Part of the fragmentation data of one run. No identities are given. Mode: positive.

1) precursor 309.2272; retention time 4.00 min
239.1001  10000
221.0940  8379
224.9821  4834
91.0960  2356
72.9991  1677
293.2101  648
83.0800  583
108.9921  487
101.0180  482
68.9260  423
208.9430  345
123.1531  341
133.1150  339
227.1191  316
238.2630  315
54.9590  314
125.0440  291
237.2621  279
166.9210  261
71.0150  259
141.9520  252
247.2320  230

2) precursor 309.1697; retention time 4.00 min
58.9650  10000
123.0060  1370
56.9771  1039
290.8380  439
117.1600  402
291.1830  340
263.0101  327
249.0220  322
175.0141  317
99.0900  298
90.9880  262
82.9920  253
207.1471  247
109.0321  242
165.0060  237
166.9840  227
237.1590  225
195.1640  220

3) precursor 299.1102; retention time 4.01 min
281.1430  10000
283.0811  7696
57.0301  5240
285.0320  2487
55.0160  2444
111.0120  2255
229.0360  2085
83.0480  2069
95.1240  1885
97.1100  1826
141.1211  1679
72.9351  1589
108.9880  1524
282.0800  1460
71.0560  1428
123.0111  1386
257.1540  1239
266.9940  1188
210.9971  1152
158.0661  1088
151.1060  1066
67.0511  1038

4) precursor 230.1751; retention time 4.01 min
101.1060  10000
212.0520  7688
201.9620  6817
88.9281  6151
147.9991  5254
69.0370  5171
109.0820  5105
113.0390  4284
184.0771  4092
195.1641  3754
108.1380  3183
80.9711  3181
54.9121  3128
121.1170  3093
136.9841  2804
70.0740  2774
56.8970  2325
130.0250  2294
111.0370  2220
116.0840  2113
107.0901  1911
98.9441  1876

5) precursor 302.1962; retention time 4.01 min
99.1010  10000
100.0640  7427
285.2070  5352
213.0970  3701
95.0790  2932
171.1331  2886
214.1270  2878
71.0200  2671
56.9520  2664
201.1371  2585
54.9550  2476
225.2321  2347
121.0251  2244
175.0301  2173
230.9780  2150
245.0890  2134
141.0081  2043
229.0950  2013
239.2441  1991
109.0520  1981
161.0440  1891
257.0810  1844

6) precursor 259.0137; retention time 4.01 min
215.0150  10000
158.9771  9811
111.0061  8403
101.1330  8172
57.0081  5511
240.9301  5448
213.0501  5154
175.0100  5007
129.1220  4317
95.1290  3803
121.1520  3356
156.8811  3340
70.9960  3326
54.9450  3312
147.0731  3113
203.2150  3090
83.0650  2691
197.1061  2680
114.1410  2528
86.0440  2433
189.1350  2386
217.0200  2355

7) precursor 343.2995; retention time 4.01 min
162.9420  10000
105.0270  4336
72.9860  3252
326.9460  1664
90.9700  1613
220.0920  1587
202.0521  1509
149.0340  1440
325.2010  1364
240.2481  1164
134.9470  816
101.0181  746
123.1600  746
109.1081  728
98.9941  721
74.9860  712
285.0770  712
97.0450  704
125.1470  635
68.9990  627
56.9460  623
138.8341  611

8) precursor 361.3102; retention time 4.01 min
129.0540  10000
163.0501  6433
189.0360  2789
57.0340  2763
156.8370  2706
185.2321  2680
177.1801  2574
261.2810  2520
99.0140  2467
143.1050  2430
194.7830  2303
164.1230  1948
263.2030  1833
245.1310  1792
126.9780  1745
85.0021  1742
260.1210  1731
102.8880  1719
142.0151  1675
201.1201  1636
317.0010  1622
262.1781  1578

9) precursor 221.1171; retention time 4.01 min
90.9950  10000
73.0451  9619
73.9780  5771
92.0490  5312
204.0690  4397
95.1280  1004
96.0210  864
165.9650  841
162.1360  744
86.9841  732
135.0351  583
137.9831  551
207.9040  451
163.9360  428
143.9340  403
57.0301  397
208.2390  396
105.0330  380
74.9660  343
140.0061  303
97.0090  297
122.0990  258

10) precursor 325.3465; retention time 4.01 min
57.0290  10000
71.0610  6982
85.0530  6158
83.1140  4350
237.1500  3727
97.0660  3258
95.0170  3073
69.0200  2884
187.1411  2784
125.0980  2502
109.1270  2405
58.9450  2352
111.0810  2342
182.9880  2277
105.0850  2179
295.2630  2173
85.9990  2076
55.0011  1967
198.9131  1852
122.9410  1786
185.2250  1784
101.0701  1682

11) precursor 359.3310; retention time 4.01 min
99.0130  10000
100.0400  4558
270.0351  2434
91.0270  675
226.2190  652
269.1230  591
54.8961  559
221.9681  529
177.1111  463
73.0591  385
325.1140  342
83.1050  338
341.1711  317
225.8340  303
238.0400  297
286.2850  265
207.1681  252
324.0930  250
123.0150  216
55.9180  212

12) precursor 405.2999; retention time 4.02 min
226.9961  10000
56.9640  6596
70.9940  6080
224.8180  5516
149.0840  5468
225.9941  5085
387.2791  5011
228.1260  4454
297.0640  3656
242.0930  3651
241.1811  3608
298.3600  3307
224.0880  3241
239.8350  3168
240.7790  3112
167.1701  2610
316.1240  2606
288.7810  2546
333.1310  2476
301.8981  2446
240.1600  2409
135.0890  2402

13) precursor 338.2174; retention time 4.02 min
101.0700  10000
256.1891  1360
110.9740  1343
171.1260  1310
58.9510  1186
197.0900  975
122.9221  956
121.1061  925
201.9770  876
87.0180  785
315.1701  719
226.2841  690
223.9250  677
142.8881  667
285.1021  648
69.0790  626
164.9510  622
168.8410  618
214.9441  612
228.0570  563
102.0880  526
273.8900  525

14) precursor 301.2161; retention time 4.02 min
241.9491  10000
283.1800  9617
173.0470  6077
199.1330  5955
109.0900  5399
133.0581  5129
80.9461  4878
84.9220  4576
254.9890  4497
140.1870  4438
216.0490  4384
159.1290  4130
99.0950  4127
160.8400  4114
223.1070  4095
214.9900  3781
135.0600  3719
284.7971  3690
245.0061  3659
265.0340  3401
184.0440  3335
56.9481  3215

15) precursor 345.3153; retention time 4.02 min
222.0660  10000
204.0771  3891
102.1081  3352
162.9671  2676
98.8810  1863
328.1290  1817
189.1040  1740
148.9630  1499
227.2640  1429
185.1191  1409
281.0521  1346
215.1631  1223
83.0500  1199
327.1240  1160
213.8790  1156
223.1851  1152
57.0170  1144
203.1800  1111
159.1430  1097
245.0820  1045
169.0211  1017
261.2330  968

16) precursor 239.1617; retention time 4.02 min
222.0350  10000
90.9500  9810
56.9071  4189
73.0300  4143
44.9530  3792
88.9740  3643
212.0210  3623
105.0070  2729
166.1300  2368
69.8971  2277
109.1281  2277
99.0041  2164
68.9851  2054
71.0680  1948
74.0550  1934
223.0610  1826
80.9710  1791
181.0880  1763
126.0020  1736
116.8881  1696
167.0310  1687
157.8010  1665

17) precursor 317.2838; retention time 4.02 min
163.1920  10000
299.2411  7887
56.9280  7731
148.9570  5676
111.0410  5112
219.0771  4510
201.0941  4424
105.1360  4309
107.1451  3813
139.1620  3560
229.0020  3479
123.0830  3320
121.1300  3252
264.0990  3203
135.0661  3096
215.0960  3054
239.0490  2947
54.9680  2921
146.9320  2919
281.0540  2898
178.8450  2773
129.0231  2744

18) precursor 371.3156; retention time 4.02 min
91.0880  10000
286.9610  5566
148.0310  4736
147.1150  3674
129.0460  3347
357.1171  3008
72.9280  2452
355.1670  1849
91.9791  1740
93.0140  1709
285.0191  1708
305.0570  1691
111.0060  1378
101.0121  1311
303.0260  1306
271.0391  1249
149.1500  1240
168.9541  1198
285.9221  1154
301.0180  1071
129.9870  995
71.9531  795

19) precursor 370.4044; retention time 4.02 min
300.0610  10000
148.9801  6934
166.9810  6602
149.9700  5493
168.0520  3933
328.1120  2561
298.9130  2078
299.2631  1904
282.3220  1720
111.0331  887
56.9741  837
298.3170  745
225.9980  731
72.9300  724
283.7331  718
281.8441  665
74.0051  627
227.1160  600
225.0030  572
227.9551  570
165.1770  540
284.1990  461

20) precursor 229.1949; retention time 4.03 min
100.0591  10000
108.0701  1394
69.0350  1360
114.0590  1016
115.0711  674
54.9560  540
88.0390  397
83.0831  321
109.0210  243
95.1281  243
150.9890  241
100.9340  225
105.0540  221
211.0300  209
72.9790  204

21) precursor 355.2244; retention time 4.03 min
285.0551  10000
72.9980  6479
91.0090  6069
269.0060  1647
84.9791  412
57.0101  402
75.0510  337
199.0310  336
338.9741  310
66.9420  246
179.0351  244
135.1101  220
287.0521  217
224.9620  212
295.1450  208
98.9341  201

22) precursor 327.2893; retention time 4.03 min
232.9460  10000
251.0560  7353
153.0340  6120
215.0330  4646
95.0871  4524
57.0660  4286
67.0210  3606
229.2310  3146
174.9310  2579
151.9510  2335
70.9631  2321
85.0590  1781
228.0460  1602
109.0340  1400
309.1011  1400
227.1451  1366
185.0210  1160
243.0080  1154
147.0700  1129
199.2151  1121
135.0610  1087
83.0711  1086

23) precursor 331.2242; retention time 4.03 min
91.0650  10000
148.9621  6348
98.9810  2546
277.1541  1808
223.0550  1749
123.1150  1149
241.1631  1109
56.9400  1063
201.0601  1028
235.1051  1003
249.1741  724
224.9321  693
109.0910  670
112.9310  637
240.8220  637
175.0180  613
202.1100  537
240.2790  530
271.3310  501
266.9570  500
187.9000  446
115.0001  433

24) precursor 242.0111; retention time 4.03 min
216.0040  10000
86.0460  6559
158.0050  6058
175.9260  4187
159.9790  3777
113.9761  3660
126.0420  3139
200.0361  2021
81.0070  1990
54.9231  1654
109.0970  1484
88.0280  1468
95.1330  1349
181.9450  1224
123.0131  1219
161.0300  1129
137.1710  1049
185.0531  1046
233.8880  1045
165.1340  1036
85.0691  1034
201.9471  1000

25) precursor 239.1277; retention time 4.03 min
221.0990  10000
91.0040  8615
105.0571  5169
72.9970  4139
56.9750  4079
45.0130  4056
123.0760  3335
89.0170  3330
109.1120  2260
162.9991  1616
132.9350  1548
95.0681  1546
69.0210  1471
193.0250  1422
84.9710  1357
54.8940  1315
93.0141  1100
58.9530  1067
97.0310  1065
183.1270  1012
179.1610  947
119.0990  941

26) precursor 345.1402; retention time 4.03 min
222.0571  10000
102.0980  6126
327.2880  4274
168.9930  3484
123.1360  3126
97.0501  2829
255.0010  2193
147.0061  2049
211.1600  2030
209.0060  1755
285.2250  1742
204.0520  1721
214.9631  1721
56.9360  1564
71.0070  1557
241.1201  1404
328.2520  1401
163.0290  1381
112.9861  1356
229.1091  1356
327.9310  1356
176.9150  1342

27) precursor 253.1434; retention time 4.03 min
98.9761  10000
197.1400  9571
141.0301  6339
56.9540  5712
84.9660  4136
81.0110  3808
109.0840  3124
179.0820  3110
94.9990  3082
195.0620  2975
235.0591  2718
69.0210  2558
175.1630  2537
151.0860  2325
121.1141  2308
211.0890  2206
83.0870  1994
119.0520  1890
66.9470  1767
70.9840  1696
133.0691  1583
107.0400  1531

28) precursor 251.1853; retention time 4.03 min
58.9211  10000
235.1230  3994
149.9310  3486
101.0880  3247
234.0040  3149
59.9141  2932
56.9061  2778
228.9480  2452
196.0750  2216
224.0190  2073
121.0330  1376
104.9680  1172
98.9730  1043
193.0360  1040
148.8740  999
136.0951  980
94.9431  966
176.1741  818
154.1050  809
150.9140  648
200.9350  641
229.2680  634

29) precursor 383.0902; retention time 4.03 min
241.9510  10000
327.1530  5218
154.9881  4208
365.2751  3030
315.0021  2381
87.1051  2358
309.3310  1982
339.0920  1911
215.8030  1782
246.8200  1761
202.9590  1735
126.0430  1624
90.9820  1550
99.0070  1526
289.2620  1447
259.9780  1446
70.9771  1427
337.1601  1403
108.8961  1400
276.9991  1326
237.0041  1325
291.0821  1286

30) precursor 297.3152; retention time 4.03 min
226.9840  10000
224.9510  3379
56.9970  2343
91.0480  2322
73.0201  2174
281.0650  1914
282.9260  1835
70.9300  1738
226.0860  1504
81.0350  1265
229.0750  1246
83.0820  1221
69.0640  988
85.0740  982
123.1140  925
93.0270  901
111.1230  855
125.0360  835
97.0880  775
95.0230  760
99.0810  565
86.9640  522

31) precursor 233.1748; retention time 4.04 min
56.9051  10000
84.9680  5787
58.9401  5239
69.0101  4709
214.8690  4465
95.0810  4276
186.9040  3963
215.2031  3719
145.0290  3513
205.0711  3343
137.0600  3168
175.0740  3110
177.0270  3080
173.0951  2935
98.8560  2907
163.0980  2907
131.0550  2800
109.1140  2795
70.9601  2726
44.9310  2643
91.0100  2588
105.0040  2586

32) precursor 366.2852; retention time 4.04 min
57.0010  10000
58.9520  5332
87.9860  4344
243.2480  4024
157.0350  3661
253.1461  3173
117.0570  2854
189.0940  2854
250.1021  2837
331.1190  2794
348.1181  2670
205.0321  2653
115.1090  2522
203.1370  2493
171.1330  2401
85.0500  2256
126.0430  2185
100.0600  2127
207.1890  1984
277.1620  1895
288.0790  1842
134.9691  1774

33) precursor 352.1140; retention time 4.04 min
99.0500  10000
101.0500  997
54.9560  537
283.0231  482
115.0720  429
229.1391  303
216.0330  266
282.1250  252
170.9760  248
80.9261  242
227.1100  235
292.0790  233
150.0521  227
243.0960  224

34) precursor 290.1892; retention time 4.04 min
290.1901  10000
102.0171  3096
145.0471  2957
123.1200  2654
243.9351  2314
199.2050  2095
84.0330  2023
110.1040  1881
156.8711  1820
56.9811  1777
135.1131  1686
83.0570  1588
95.0701  1572
71.0731  1493
80.9980  1399
100.9681  1180
187.9320  1118
209.0840  1096
144.0050  1085
272.1990  1067
202.1790  1011
169.1970  991

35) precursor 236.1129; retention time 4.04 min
219.0081  10000
141.0230  5947
94.9430  3801
180.0630  1982
56.9080  1732
105.0830  707
57.9561  698
179.0391  543
76.9881  415
103.9831  415
59.0460  324
133.0991  322
55.9921  303

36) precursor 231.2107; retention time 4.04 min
213.0990  10000
119.1110  9005
160.9680  8989
185.1390  8840
121.0531  8335
56.9081  8165
107.0030  7596
203.1880  6979
146.9010  6862
93.0920  6691
109.0811  6580
94.9141  6330
189.0381  6021
133.0661  5814
175.0131  5660
149.1211  5489
96.9751  4949
68.9370  4870
173.2050  4527
105.0850  4266
136.9570  4165
83.0880  4040

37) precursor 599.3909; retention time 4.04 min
298.2420  10000
184.1521  6011
216.0270  5705
385.3930  4558
102.0431  3980
302.0471  3408
123.0680  3032
485.2310  2544
411.2981  2507
452.2550  1832
72.0110  1802
83.9130  1801
497.1560  1752
213.1870  1750
280.9930  1737
469.6920  1672
205.1491  1580
535.9061  1475
369.4180  1458
559.9320  1404
459.1671  1309
528.2600  1231

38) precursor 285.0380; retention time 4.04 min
218.9610  10000
244.9731  7739
162.8970  7065
145.0460  6157
57.0240  5381
85.0060  4910
217.1050  4465
160.8551  2883
213.9221  2598
95.1001  2423
125.0800  2378
268.1210  2295
100.0460  2216
71.0190  2010
170.1940  1986
88.0691  1982
226.2340  1981
269.9301  1886
141.8790  1819
269.1980  1747
189.1710  1687
142.9880  1683

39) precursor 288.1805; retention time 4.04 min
98.9960  10000
81.0640  9130
95.1281  7756
270.1200  7058
226.0530  5898
137.0181  5422
83.9710  4769
135.0820  4576
271.0321  4576
162.9550  4574
73.0511  4429
201.0221  4374
234.0451  4318
84.9800  4127
107.0420  4021
70.9291  4007
216.1390  3880
97.1100  3697
218.8210  3520
109.0621  3402
159.9111  3375
113.1180  3361

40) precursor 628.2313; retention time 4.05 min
240.1221  10000
239.1110  6348
241.1180  5845
225.0060  5664
228.9120  4614
371.0231  4502
297.1030  4197
222.2110  2959
372.1620  2910
73.0201  2744
221.0281  2659
301.1370  2637
295.9341  2568
134.1140  2474
171.1930  2445
222.9760  2441
151.0140  2373
166.8940  2295
298.0080  2186
358.8541  2150
243.1911  2128
91.0630  2085

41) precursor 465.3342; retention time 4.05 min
361.9280  10000
431.9810  7354
361.1050  4290
344.0290  4106
360.7050  2573
149.0060  1854
92.1010  1376
448.4201  1360
429.2530  1184
360.3710  1128
167.8231  1069
142.1080  1044
359.8690  1008
312.3180  931
189.1680  919
73.9850  915
435.3791  912
356.7420  848
448.7360  845
324.2271  840
303.2100  811
73.0000  811

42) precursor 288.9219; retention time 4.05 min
90.9480  10000
99.0870  2822
221.0260  1335
121.0550  1243
229.1870  876
271.1590  862
228.8630  848
81.0210  789
161.0160  735
148.0761  550
187.1081  533
71.0950  530
261.2310  504
95.0171  485
217.1630  484
225.0290  483
246.8880  480
56.9841  471
82.9661  459
242.8210  435
193.1801  422
64.9610  354

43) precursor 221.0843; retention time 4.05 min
149.0630  10000
91.0431  1570
73.0240  1300
93.0460  676
208.8530  515
75.0210  482
123.1170  447
163.0981  433
107.0870  420
57.0121  381
121.1130  377
176.7980  373
177.1260  369
99.0401  316
95.0380  285
204.9100  246
69.0790  244
89.0370  223

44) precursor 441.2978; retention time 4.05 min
99.0230  10000
352.1140  3806
140.1350  260
422.9910  234
152.8811  226
102.1081  225

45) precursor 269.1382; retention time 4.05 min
98.9810  10000
99.9940  5728
158.0760  2115
56.8910  1720
81.0130  1002
88.0880  892
123.1630  757
42.9201  716
70.9430  715
252.8780  635
189.2050  618
213.0321  594
185.0301  568
69.0510  521
103.0721  486
89.1140  475
218.1410  460
86.0721  447
168.1531  425
113.0291  423
111.0920  414
85.0440  396

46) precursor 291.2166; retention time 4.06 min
57.0051  10000
121.0451  5307
98.9650  2736
197.0641  2484
59.0060  2382
273.0400  1964
85.0170  1806
95.0971  1445
115.1230  1357
81.0921  1342
161.0791  1336
255.2001  1310
109.1360  1276
179.1501  1251
111.1491  1204
149.0620  1202
104.9141  1166
99.9661  1129
133.0221  987
83.9951  881
230.9851  858
201.1531  812

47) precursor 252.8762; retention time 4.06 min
99.0130  10000
197.1420  4146
141.0181  3113
56.9321  2365
179.0371  1711
95.0960  1678
123.0980  1530
81.0600  1467
68.9600  1372
184.8201  1311
109.0770  1237
84.9170  1098
82.9780  1030
120.9941  977
235.0170  977
229.8450  974
228.7820  952
59.0100  916
150.9831  889
193.1541  878
175.0920  844
189.1390  770

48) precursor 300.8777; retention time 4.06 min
254.9840  10000
241.8760  8945
216.0270  6364
283.0261  4204
102.0690  4192
165.0130  4035
259.8170  3219
158.9511  3110
215.1731  2597
216.9730  2566
140.0001  2455
57.9520  2378
187.2171  2360
98.8770  2350
170.8580  2189
112.9601  2131
185.0970  2125
201.9440  2076
260.1550  2054
123.0850  1938
225.0521  1902
147.1341  1877

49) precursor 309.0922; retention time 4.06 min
58.9330  10000
56.9681  1301
123.0350  1301
117.0650  999
90.9481  666
137.1071  461
240.9240  276
108.9310  273
212.9940  263
167.0820  250
81.0120  249
114.9151  247
290.9140  243
85.0241  222
172.8641  221
263.2990  212
235.1981  208
82.9420  204
217.1971  202

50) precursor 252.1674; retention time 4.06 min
58.9540  10000
196.0680  5945
235.0800  4979
56.9280  4254
100.9930  3351
60.0510  2834
223.9870  1723
98.9710  1630
228.7821  1499
151.0261  1416
149.9900  1345
81.1050  1164
148.9720  1154
234.1141  1136
140.0780  1071
153.0120  810
162.9441  782
69.0521  778
136.0181  755
106.0931  743
191.9351  715
120.0980  671

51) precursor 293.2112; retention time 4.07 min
101.0581  10000
123.0920  1660
56.9830  1373
202.1891  1216
58.9861  1037
193.2211  1021
109.0191  713
235.1351  712
71.0130  708
148.9500  674
163.0210  608
275.0750  535
175.0741  452
143.0161  444
147.1341  441
203.1550  436
167.0061  421
215.1040  407
95.1181  390
101.9890  384
237.1320  378
159.2061  366

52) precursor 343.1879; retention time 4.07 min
163.0540  10000
104.9570  4382
91.0821  3882
73.0621  3337
125.1001  2076
56.9420  1606
220.1750  1522
274.8371  1183
202.1550  1096
95.0650  1028
85.9590  994
101.0850  912
75.1001  862
93.0270  847
326.8161  820
287.1250  806
83.0860  787
245.2771  749
234.1730  740
81.0180  695
227.2660  686
265.1221  671

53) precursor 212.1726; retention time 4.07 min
57.0081  10000
83.0501  8615
68.8920  7197
166.0900  7098
89.0500  7073
85.0080  6838
81.0720  6795
81.9310  6688
111.9430  6543
184.1690  6393
94.9031  5962
110.1150  5944
150.0900  5735
106.9820  5363
105.9800  5128
130.1351  5013
66.9520  4254
169.8860  4237
55.0390  3803
175.9810  3543
99.0440  3340
94.0830  3323

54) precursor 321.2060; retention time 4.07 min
321.2060  10000
98.9840  6694
184.9620  2773
121.0430  2020
149.1370  1406
303.2361  1387
122.9300  1219
159.0000  1169
94.9240  1100
76.8961  1008
161.1781  915
80.9920  868
179.1350  793
108.9400  776
226.9820  765
215.0281  709
176.9640  690
171.1530  684
249.0230  656
111.0900  649
68.9240  648
100.9340  630

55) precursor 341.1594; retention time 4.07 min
99.0320  10000
73.0290  5693
91.0270  4851
325.0540  2202
54.9200  1831
75.0390  336
323.2580  321
185.0210  317
272.9330  274
111.1090  235
164.8931  230

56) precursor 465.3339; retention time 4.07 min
432.9010  10000
363.0740  6279
179.0821  6152
222.9891  5576
393.1091  4167
360.8910  3647
262.1290  3301
449.2201  3076
135.0091  2905
254.1521  2815
361.2031  2211
431.0150  2120
225.0540  2113
90.8690  1832
210.0760  1832
404.1420  1801
336.0350  1694
151.0750  1663
433.9180  1534
448.6540  1500
392.6870  1490
97.0540  1451

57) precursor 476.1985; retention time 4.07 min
372.0641  10000
302.0620  5361
226.1091  4878
240.9170  3892
298.0540  3728
242.0660  3586
240.0110  3552
223.0070  3342
151.0070  2979
222.0810  2771
168.9480  2693
224.1431  2627
239.0071  2573
227.9580  2411
149.9740  2373
149.0671  2223
314.7590  2216
297.1471  2039
221.0150  1964
225.0980  1949
296.1910  1948
227.2470  1859

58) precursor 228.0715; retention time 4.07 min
54.9621  10000
55.9170  4132
84.0860  3364
210.1920  2565
56.9650  2314
95.1190  2252
109.1261  2151
72.9751  1957
88.0460  1713
200.0161  1659
59.9611  1578
73.9890  1188
218.0670  1127
67.0311  1050
84.9761  931
70.9820  909
69.0211  873
123.0091  768
93.0270  608
151.0610  580
171.9210  571
113.1361  559

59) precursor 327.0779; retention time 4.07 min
239.0150  10000
221.0641  6333
98.9510  4529
224.9980  2603
153.0331  1010
123.1350  956
56.9731  912
71.0511  804
233.9470  801
251.8791  779
91.0610  730
229.1031  722
136.9501  660
97.0320  641
154.1921  581
292.3110  457
147.1740  452
242.9560  442
234.2581  407
230.1470  385
247.1950  379
250.9720  379

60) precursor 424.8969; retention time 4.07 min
220.9640  10000
90.9861  7695
288.8750  5557
98.9940  4465
356.9761  2842
385.0191  1200
286.9640  1190
311.0381  1186
378.9420  1122
344.9691  1116
302.2631  1115
365.0280  996
208.9571  789
253.2560  771
122.9890  760
200.7990  757
407.2720  741
365.3920  740
352.9380  720
273.9370  690
256.9070  671
168.9290  668

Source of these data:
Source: Homo sapiens
Mass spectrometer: Orbitrap Eclipse
Preparation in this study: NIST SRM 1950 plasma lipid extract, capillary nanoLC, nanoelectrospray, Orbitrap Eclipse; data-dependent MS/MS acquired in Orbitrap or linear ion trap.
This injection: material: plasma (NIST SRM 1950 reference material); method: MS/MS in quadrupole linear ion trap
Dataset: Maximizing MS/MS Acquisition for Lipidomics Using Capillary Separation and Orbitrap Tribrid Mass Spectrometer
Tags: lipidomics, nanoLC, tribrid instrument
